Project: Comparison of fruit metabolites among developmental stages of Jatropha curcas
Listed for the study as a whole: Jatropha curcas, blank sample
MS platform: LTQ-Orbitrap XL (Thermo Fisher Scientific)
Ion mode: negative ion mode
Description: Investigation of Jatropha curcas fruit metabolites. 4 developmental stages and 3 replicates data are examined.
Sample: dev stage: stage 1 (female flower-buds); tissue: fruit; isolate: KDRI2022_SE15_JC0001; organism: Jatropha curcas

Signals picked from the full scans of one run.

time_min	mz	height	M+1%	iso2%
32.70	307.191	4.9e5	14	-
32.73	788.378	4.9e5	53	-
32.73	765.477	1.6e5	48	-
32.73	594.303	1.4e5	23	-
32.76	502.264	2.2e5	28	-
32.76	475.245	2.2e5	28	41
32.76	659.238	1.7e5	35	62
32.79	457.279	2.2e5	36	-
32.82	285.125	3.9e5	16	-
32.87	207.051	2.4e5	-	-
32.87	465.224	2.1e5	24	-
32.90	477.212	2.5e5	22	-
32.96	367.212	4.5e5	21	-
32.96	507.295	2.1e5	28	-
32.99	535.362	8.8e5	29	7
32.99	441.931	1.5e5	-	-
33.08	507.271	1.1e6	27	3
33.08	609.266	2.1e5	41	-
33.08	693.332	1.4e5	-	-
33.11	445.198	4.1e5	28	-
33.11	1321.646	1.8e5	-	-
33.14	561.290	4.7e5	27	-
33.14	490.256	3.2e5	24	-
33.20	329.232	6.2e5	21	-
33.20	341.196	1.4e5	-	-
33.23	575.306	2.7e5	32	-
33.26	568.070	1.2e6	-	-
33.26	1147.690	2.4e5	30	-
33.29	627.276	1.9e5	38	-
33.35	475.232	3.6e5	31	-
33.38	299.019	5.7e5	14	-
33.38	327.217	2.8e5	24	-
33.38	309.206	2.5e5	25	-
33.41	395.243	2.6e5	-	-
33.47	465.224	2.0e5	27	-
33.52	581.274	6.3e5	37	9
33.61	1320.650	1.9e5	-	-
33.64	437.253	1.9e5	-	-
33.70	561.290	4.7e5	33	-
33.70	211.133	3.5e5	-	-
33.70	243.160	1.8e5	-	-
33.73	325.201	7.9e5	20	-
33.73	261.170	4.4e5	19	-
33.76	570.067	8.0e5	-	-
33.76	659.393	7.8e5	-	-
33.76	438.930	5.9e5	-	-
33.76	442.924	4.1e5	-	-
33.76	1053.634	1.9e5	59	22
33.76	384.078	1.9e5	-	-
33.76	865.295	1.7e5	-	-
33.76	833.356	1.5e5	-	-
33.79	698.213	5.0e5	-	-
33.79	1051.284	1.7e5	54	-
33.82	507.294	2.1e5	31	-
33.88	364.996	1.7e5	-	-
33.88	329.233	1.6e5	-	-
33.97	309.206	2.3e5	22	-
33.97	690.341	1.6e5	28	-
33.97	431.219	1.4e5	-	-
34.00	875.324	1.1e6	-	-
34.00	1449.790	3.8e5	-	-
34.03	962.496	2.7e5	-	-
34.03	497.180	2.3e5	31	-
34.03	744.352	1.7e5	39	-
34.03	580.324	1.4e5	22	-
34.05	1145.684	8.1e5	-	-
34.05	341.196	3.3e5	21	-
34.17	557.295	2.0e5	-	-
34.17	883.415	1.6e5	44	-
34.20	540.329	1.9e5	-	-
34.20	963.499	1.6e5	-	-
34.23	1178.427	7.6e5	-	-
34.23	208.063	2.2e5	-	-
34.26	1049.287	2.6e5	-	-
34.32	727.331	3.5e5	37	12
34.35	676.325	7.5e5	37	7
34.35	547.185	5.6e5	29	63
34.35	363.193	4.8e5	-	-
34.35	390.212	3.8e5	20	-
34.35	309.206	2.5e5	-	-
34.35	589.321	2.3e5	-	-
34.38	655.441	1.9e5	52	-
34.47	596.319	2.2e5	-	-
34.50	578.308	6.4e5	30	-
34.52	328.022	5.8e5	14	-
34.52	312.998	1.9e5	-	-
34.58	322.201	1.1e6	19	-
34.58	671.310	1.8e5	32	-
34.58	572.064	1.7e5	-	-
34.61	447.214	4.3e5	26	-
34.61	583.289	1.7e5	-	-
34.64	381.191	1.5e5	-	-
34.79	253.107	2.9e5	13	-
34.82	350.097	2.5e5	-	-
34.82	1319.647	2.5e5	-	-
34.85	285.206	1.2e6	17	-
34.85	569.073	3.0e5	-	-
34.85	323.186	1.4e5	-	-
34.85	1322.648	1.4e5	-	-
34.99	325.201	4.0e5	-	-
